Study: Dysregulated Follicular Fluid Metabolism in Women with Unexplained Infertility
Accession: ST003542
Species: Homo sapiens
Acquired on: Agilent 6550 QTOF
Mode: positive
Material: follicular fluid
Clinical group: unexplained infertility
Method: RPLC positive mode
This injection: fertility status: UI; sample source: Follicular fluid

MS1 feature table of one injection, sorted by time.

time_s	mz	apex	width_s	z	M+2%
84	260.109	1.5e4	19	-	-
84	294.150	1.3e4	19	-	-
84	301.135	1.2e4	23	-	-
84	124.037	9.4e3	19	-	-
84	242.099	8.7e3	26	-	-
84	259.125	7.0e3	26	-	-
84	350.154	6.9e3	22	-	-
84	202.103	6.8e3	31	-	-
84	273.138	6.6e3	26	-	-
84	151.059	6.0e3	16	-	-
84	333.160	5.5e3	26	-	-
84	139.048	4.4e3	19	-	-
84	226.066	3.8e3	26	-	-
84	244.114	3.3e3	27	-	-
84	164.069	3.2e3	31	-	-
84	328.132	3.1e3	22	-	-
84	340.134	3.1e3	27	-	-
84	204.083	2.8e3	24	-	-
84	258.128	2.5e3	20	-	-
84	233.087	2.5e3	16	-	-
84	418.143	2.1e3	19	-	-
84	469.164	2.0e3	16	-	-
84	172.986	1.2e3	110	-	-
84	140.032	1.2e3	36	-	-
84	386.146	1.1e3	29	-	-
88	401.149	2.1e4	16	1	-
88	176.067	1.9e4	29	-	-
88	222.109	1.8e4	15	-	-
88	212.088	1.3e4	27	-	-
88	154.048	1.3e4	19	-	-
88	118.063	1.2e4	28	-	-
88	278.119	9.6e3	16	-	-
88	104.068	8.0e3	16	-	-
88	170.087	7.7e3	20	-	-
88	189.120	7.2e3	11	-	-
88	144.077	7.0e3	31	-	-
88	292.144	6.9e3	20	-	-
88	199.104	6.1e3	32	-	-
88	435.177	6.1e3	19	-	-
88	252.140	5.2e3	30	-	-
88	251.098	5.0e3	35	-	-
88	278.154	4.7e3	15	-	-
88	267.094	4.4e3	25	-	-
88	282.148	4.1e3	16	-	-
88	171.109	3.8e3	11	-	-
88	117.054	3.7e3	25	-	-
88	385.155	3.6e3	28	-	-
88	124.084	3.6e3	32	-	-
88	520.209	3.6e3	15	-	-
88	121.063	3.6e3	45	-	-
88	271.125	3.5e3	29	-	-
88	142.120	3.5e3	20	-	-
88	226.104	3.4e3	31	-	-
88	254.099	3.3e3	35	-	-
88	346.158	3.1e3	24	-	-
88	208.093	3.1e3	20	-	-
88	293.164	3.0e3	19	-	-
88	323.134	2.7e3	20	-	-
88	355.145	2.7e3	27	-	-
88	298.124	2.6e3	24	-	-
88	415.165	2.5e3	27	-	-
88	224.088	2.4e3	38	-	-
88	383.139	2.4e3	25	-	-
88	134.115	2.4e3	15	-	-
88	256.114	2.3e3	20	-	-
88	230.133	2.1e3	25	-	-
88	234.072	2.0e3	35	-	-
88	238.102	2.0e3	32	-	-
88	313.134	1.9e3	25	-	-
88	429.203	1.9e3	16	-	-
88	445.175	1.9e3	32	-	-
88	308.110	1.9e3	35	-	-
88	191.081	1.8e3	45	-	-
88	161.036	1.6e3	42	-	-
88	327.148	1.6e3	20	-	-
88	206.077	1.3e3	24	-	-
88	404.151	1.2e3	23	-	-
88	208.057	1.2e3	29	-	-
88	430.146	1.2e3	20	-	-
88	172.953	1.2e3	70	-	-
92	230.098	2.5e4	15	-	-
92	194.078	2.5e4	15	1	-
92	208.151	2.1e4	16	1	-
92	143.079	2.0e4	24	-	-
92	159.089	1.3e4	25	-	-
92	177.067	1.2e4	249	-	-
92	314.134	1.1e4	20	-	-
92	324.137	1.1e4	16	-	-
92	610.241	1.0e4	15	1	-
92	129.100	9.3e3	25	-	-
92	112.075	8.9e3	25	-	-
92	296.131	7.9e3	25	-	-
92	146.058	6.6e3	35	1	-
92	229.115	6.5e3	25	-	-
92	142.083	6.0e3	24	-	-
92	165.052	5.6e3	28	-	-
92	299.123	5.4e3	29	-	-
92	159.064	5.4e3	16	-	-
92	234.130	5.4e3	20	-	-
92	148.094	5.2e3	31	-	-
